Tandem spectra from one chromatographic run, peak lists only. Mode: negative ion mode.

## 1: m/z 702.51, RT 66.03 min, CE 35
strong (>30%): 267.21
medium (5-30%): 255.22 268.23 452.16
weak (<5%): 256.26 447.21 453.24 464.23 683.37 684.52 685.58 686.62

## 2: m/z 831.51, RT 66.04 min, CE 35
strong (>30%): 255.18 391.15 553.20
medium (5-30%): 241.06 277.24 296.97 392.12 413.07 554.31 571.22 572.19 575.18 727.77 728.83 770.32 783.28
weak (<5%): 256.23 409.33 576.37 593.08 711.03 769.42

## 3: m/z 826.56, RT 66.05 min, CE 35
strong (>30%): 764.40 765.49 766.37
medium (5-30%): 763.78 767.35
weak (<5%): 279.32 778.09 779.45

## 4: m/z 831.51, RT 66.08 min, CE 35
strong (>30%): 255.23 391.06 553.17
medium (5-30%): 241.00 256.26 277.28 297.00 392.16 413.09 554.17 571.23 575.24 728.81 769.44
weak (<5%): 409.30 572.38 576.31 593.28 770.48 771.51 772.45 786.09

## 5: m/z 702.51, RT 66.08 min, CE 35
strong (>30%): 255.27 267.16
medium (5-30%): 268.25 452.11
weak (<5%): 256.24 434.12 453.16 683.43

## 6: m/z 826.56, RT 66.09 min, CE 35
strong (>30%): 764.33 765.51 766.37
medium (5-30%): 767.38
weak (<5%): 779.40 780.28

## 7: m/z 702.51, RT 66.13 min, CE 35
strong (>30%): 267.16
medium (5-30%): 255.21 268.19 452.21
weak (<5%): 256.19 447.27 453.17 460.69 683.66 685.55

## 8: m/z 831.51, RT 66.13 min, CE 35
strong (>30%): 255.22 391.14 553.18
medium (5-30%): 241.06 256.18 277.26 297.00 392.11 413.19 554.30 571.30 575.16 576.19 728.84 769.26 786.26
weak (<5%): 258.97 572.29 710.97 727.96 770.30 771.48

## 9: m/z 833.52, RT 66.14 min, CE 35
strong (>30%): 255.20 391.13 553.22
medium (5-30%): 241.04 277.23 279.25 297.06 392.11 413.07 554.26 571.19 575.20 576.34 577.25 599.38 772.35 786.23
weak (<5%): 256.27 555.17 572.09 589.96 787.32

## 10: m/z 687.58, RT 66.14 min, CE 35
strong (>30%): 641.51
medium (5-30%): 642.52

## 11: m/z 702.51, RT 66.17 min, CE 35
strong (>30%): 267.21
medium (5-30%): 255.20 268.26 452.16
weak (<5%): 256.27 447.29 464.00 683.48 685.52

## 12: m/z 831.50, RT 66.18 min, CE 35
strong (>30%): 255.21 391.03 553.15
medium (5-30%): 241.06 256.20 277.20 297.02 392.11 413.06 554.27 571.26 575.30 576.18 593.31 669.30 728.78 769.36 786.43
weak (<5%): 314.96 590.09 762.63 772.01

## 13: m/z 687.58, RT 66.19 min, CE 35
strong (>30%): 641.53
medium (5-30%): 642.61

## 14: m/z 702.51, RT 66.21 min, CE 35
strong (>30%): 255.20 267.18
medium (5-30%): 256.23 268.26 452.09
weak (<5%): 447.29 453.23 683.70

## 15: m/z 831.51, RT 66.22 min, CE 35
strong (>30%): 255.27 391.13 553.18
medium (5-30%): 240.96 256.24 277.13 296.89 392.18 413.08 554.28 571.21 572.25 575.24 576.19 728.86 769.46 770.37 786.65
weak (<5%): 259.08 771.54 772.54 783.89

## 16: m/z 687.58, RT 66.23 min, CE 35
strong (>30%): 641.49 642.48

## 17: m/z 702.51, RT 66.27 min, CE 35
strong (>30%): 267.15
medium (5-30%): 255.22 268.27 452.21
weak (<5%): 256.24 447.26 453.27 460.83 683.51 684.58 685.56

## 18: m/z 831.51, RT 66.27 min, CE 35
strong (>30%): 255.28 391.11 553.18
medium (5-30%): 240.99 277.17 297.04 392.12 413.08 554.24 571.24 572.32 575.17 576.12 711.20 728.86 769.35 770.30 786.34
weak (<5%): 278.22 589.89 762.65 784.18

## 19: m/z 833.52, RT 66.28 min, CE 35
strong (>30%): 255.27 391.07 553.12 554.20 571.29
medium (5-30%): 240.99 256.23 277.29 297.08 392.16 413.13 572.32 575.32 577.20 590.09 599.28 600.30 772.40 786.45
weak (<5%): 278.33 279.23 578.08

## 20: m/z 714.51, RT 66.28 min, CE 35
strong (>30%): 255.30 277.15 279.19 452.15
medium (5-30%): 278.10 280.25
weak (<5%): 256.28 453.32 459.24 460.08 474.04 671.10

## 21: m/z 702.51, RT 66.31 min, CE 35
strong (>30%): 267.19
medium (5-30%): 255.22 268.31 452.25
weak (<5%): 256.33 434.08 683.41 684.50 685.44

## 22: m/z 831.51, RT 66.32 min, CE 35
strong (>30%): 255.28 391.16 553.16
medium (5-30%): 240.99 256.34 277.20 297.00 392.22 413.10 554.24 571.21 575.26 576.38 728.97 783.65 786.34
weak (<5%): 259.16 315.09 593.28 727.81 770.45 772.19

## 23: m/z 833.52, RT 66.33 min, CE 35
strong (>30%): 255.21 391.08 553.22 554.27
medium (5-30%): 241.03 256.27 277.22 279.26 297.03 392.26 413.13 415.15 571.19 572.25 575.18 576.23 577.30 599.34 786.44
weak (<5%): 555.27 600.31 787.13

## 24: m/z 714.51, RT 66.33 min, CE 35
strong (>30%): 255.17 277.17 279.20
medium (5-30%): 256.15 278.47 280.27 452.30
weak (<5%): 434.16 453.28 458.79 459.42 668.25 671.02 694.17

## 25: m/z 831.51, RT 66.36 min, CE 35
strong (>30%): 255.18 391.11 553.17
medium (5-30%): 240.94 256.09 277.17 297.00 392.15 413.04 554.22 571.24 575.27 710.58 729.00 769.25 770.36 786.50
weak (<5%): 315.09 572.34 576.19 593.27 728.19

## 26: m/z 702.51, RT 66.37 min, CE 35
strong (>30%): 267.13
medium (5-30%): 255.14 268.24 452.17
weak (<5%): 256.22 453.29 683.50 702.57

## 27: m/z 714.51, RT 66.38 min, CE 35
strong (>30%): 255.16 277.20 279.21
medium (5-30%): 256.20 278.44 280.18 452.26 671.12
weak (<5%): 453.20 459.24 476.11 667.15 669.46

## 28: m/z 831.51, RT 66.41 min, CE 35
strong (>30%): 255.22 391.07 553.19
medium (5-30%): 241.02 277.19 297.05 392.21 413.13 554.29 571.31 575.16 576.18 711.18 728.90 768.90 771.71 772.60 786.29
weak (<5%): 278.19 315.04 783.21 784.14

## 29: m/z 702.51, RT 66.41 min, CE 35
strong (>30%): 267.17
medium (5-30%): 255.24 268.14 452.12 453.22
weak (<5%): 256.27 464.32 683.56 684.37 685.41

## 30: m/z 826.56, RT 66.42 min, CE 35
strong (>30%): 764.30 765.51 766.38
medium (5-30%): 767.29
weak (<5%): 777.88 779.55

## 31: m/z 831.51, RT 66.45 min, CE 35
strong (>30%): 255.15 391.12 553.18
medium (5-30%): 240.98 256.33 277.08 297.03 392.11 413.07 554.26 571.23 575.13 576.26 711.11 728.51 770.46 786.34
weak (<5%): 593.34 727.43 769.33 772.45 784.30

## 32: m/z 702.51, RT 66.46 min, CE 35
strong (>30%): 267.17
medium (5-30%): 255.20 268.19 452.23
weak (<5%): 256.24 453.18 683.79 685.68 686.54

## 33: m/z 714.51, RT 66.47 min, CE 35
strong (>30%): 255.31 279.15
medium (5-30%): 277.19 280.15 452.15
weak (<5%): 256.31 453.32 459.33 666.94 668.22 669.17 671.19

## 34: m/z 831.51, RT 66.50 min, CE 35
strong (>30%): 255.29 391.14 553.26
medium (5-30%): 240.97 256.27 277.19 296.94 392.24 413.04 554.30 571.17 575.16 576.25 710.03 727.90 728.96 769.35 786.20
weak (<5%): 572.30 763.33 770.45 783.03

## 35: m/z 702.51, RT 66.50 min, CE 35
strong (>30%): 255.19 267.19
medium (5-30%): 268.28 452.20
weak (<5%): 256.29 434.17 453.21 683.47 685.50

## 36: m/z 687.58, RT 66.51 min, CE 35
strong (>30%): 641.52
medium (5-30%): 642.63

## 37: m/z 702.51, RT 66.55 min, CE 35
strong (>30%): 255.21 267.15
medium (5-30%): 256.28 268.26 452.17
weak (<5%): 453.18 683.62 684.54 685.62

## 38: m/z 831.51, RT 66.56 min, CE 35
strong (>30%): 255.14 391.06 553.17
medium (5-30%): 240.94 256.27 277.26 297.01 392.21 413.21 554.24 571.18 572.33 575.24 589.91 669.12 729.01 769.32 770.25 784.32 786.46
weak (<5%): 576.32 768.53

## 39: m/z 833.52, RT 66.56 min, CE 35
strong (>30%): 255.17 391.16 553.18
medium (5-30%): 241.08 277.15 279.25 297.08 392.04 413.11 554.27 571.33 575.21 577.29 599.33
weak (<5%): 415.25 555.34 572.29 576.28 600.44 772.40 786.52 787.45

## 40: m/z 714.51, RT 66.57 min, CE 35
strong (>30%): 255.12 277.17 279.19
medium (5-30%): 278.25 280.27 452.17
weak (<5%): 256.16 434.28 453.23 459.09 460.04 476.17 667.52 670.82

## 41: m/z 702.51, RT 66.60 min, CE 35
strong (>30%): 255.20 267.14
medium (5-30%): 268.22 452.16
weak (<5%): 256.24 447.36 453.18 683.45 685.44

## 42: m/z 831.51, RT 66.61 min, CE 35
strong (>30%): 255.28 391.11 553.19
medium (5-30%): 240.91 277.22 297.01 392.22 413.16 554.23 571.29 575.19 728.92 769.43 770.41 786.48
weak (<5%): 256.26 572.19 576.16 729.96 771.54 772.50 783.12

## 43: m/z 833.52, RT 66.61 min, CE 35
strong (>30%): 391.16 553.25
medium (5-30%): 241.02 255.24 259.11 277.10 279.15 296.95 392.33 413.16 554.21 571.13 572.37 575.24 576.25 577.39 599.32 787.54
weak (<5%): 256.28 415.28 671.30 772.17

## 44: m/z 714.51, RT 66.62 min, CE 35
strong (>30%): 255.23 279.20 452.16
medium (5-30%): 277.17 278.15 280.32 453.08
weak (<5%): 256.25 459.21 460.15 476.00 668.38 671.04 694.07

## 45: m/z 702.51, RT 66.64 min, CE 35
strong (>30%): 267.20
medium (5-30%): 255.17 268.15 452.21 453.28
weak (<5%): 256.25 434.14 683.68 685.49

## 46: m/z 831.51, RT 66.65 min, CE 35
strong (>30%): 255.23 391.10 553.22
medium (5-30%): 240.93 256.37 277.17 297.06 413.16 554.28 571.27 572.36 575.08 576.09 711.18 728.76
weak (<5%): 392.08 409.10 589.79 593.20 727.97 769.40 770.30

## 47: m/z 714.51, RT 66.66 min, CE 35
strong (>30%): 255.15 279.18
medium (5-30%): 256.12 277.20 278.14 280.20 452.11 453.16
weak (<5%): 459.17 476.29 667.50 668.24 668.91 670.98

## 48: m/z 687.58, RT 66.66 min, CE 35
strong (>30%): 641.54
medium (5-30%): 642.55

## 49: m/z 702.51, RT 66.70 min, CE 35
strong (>30%): 267.17
medium (5-30%): 255.20 268.22 452.26
weak (<5%): 256.28 434.18 447.17 453.31 464.11 683.43 684.53 685.52

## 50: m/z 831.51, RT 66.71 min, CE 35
strong (>30%): 255.27 391.07 553.19
medium (5-30%): 241.07 277.26 297.08 392.17 554.23 571.20 575.26 576.25 728.88 769.40 770.33 783.28
weak (<5%): 256.29 413.10 572.18 590.00 761.38 772.33 786.26

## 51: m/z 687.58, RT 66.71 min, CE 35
strong (>30%): 641.52
medium (5-30%): 642.59

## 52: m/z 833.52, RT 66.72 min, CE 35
strong (>30%): 391.13 553.17
medium (5-30%): 241.04 255.29 256.26 277.19 279.25 297.05 392.22 413.14 554.19 555.29 571.18 572.16 575.34 577.29 599.43
weak (<5%): 315.16 415.11 600.34 772.42 786.21

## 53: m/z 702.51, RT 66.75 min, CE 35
strong (>30%): 255.22 267.20
medium (5-30%): 256.27 268.23 452.26 683.46
weak (<5%): 453.28 684.37 685.45

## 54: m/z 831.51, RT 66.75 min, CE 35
strong (>30%): 255.21 391.19 553.21
medium (5-30%): 240.92 256.19 277.12 296.99 392.15 413.11 554.28 571.13 572.25 575.22 576.17 728.22 769.35 770.41 786.49
weak (<5%): 414.10 593.35 711.01 783.04

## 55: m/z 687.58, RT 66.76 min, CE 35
strong (>30%): 641.53
medium (5-30%): 642.63

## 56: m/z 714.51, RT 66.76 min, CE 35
strong (>30%): 255.25 277.18 279.17
medium (5-30%): 256.33 278.32 280.17 452.20
weak (<5%): 434.17 453.29 459.24 667.32 668.37 671.07

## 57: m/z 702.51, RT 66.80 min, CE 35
strong (>30%): 255.23 267.18
medium (5-30%): 268.26 452.24
weak (<5%): 256.32 453.31 683.41 685.47

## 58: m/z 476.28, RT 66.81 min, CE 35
strong (>30%): 279.14
medium (5-30%): 280.13
weak (<5%): 214.06

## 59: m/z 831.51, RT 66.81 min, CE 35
strong (>30%): 255.23 391.12 553.19 554.27 575.23
medium (5-30%): 241.09 256.27 277.13 297.00 392.10 413.03 571.22 572.30 576.33 589.95 593.30 729.11 769.53 770.44 784.05 786.37
weak (<5%): 409.25

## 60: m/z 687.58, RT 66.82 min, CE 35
strong (>30%): 641.49
medium (5-30%): 642.59

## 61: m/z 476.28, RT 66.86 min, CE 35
strong (>30%): 279.20
medium (5-30%): 280.16

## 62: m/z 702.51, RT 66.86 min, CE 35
strong (>30%): 255.28 267.19
medium (5-30%): 268.27 452.18
weak (<5%): 253.31 256.21 453.07 464.24 634.45 683.54

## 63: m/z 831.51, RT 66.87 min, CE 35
strong (>30%): 255.13 391.21 553.23 571.30 575.19
medium (5-30%): 240.92 277.15 296.92 392.22 413.16 554.14 572.19 576.24 711.18 728.93 769.27 770.32 783.03
weak (<5%): 256.19 593.22 695.06 786.33

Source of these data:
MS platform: Thermo Scientific LTQ FT
Accession: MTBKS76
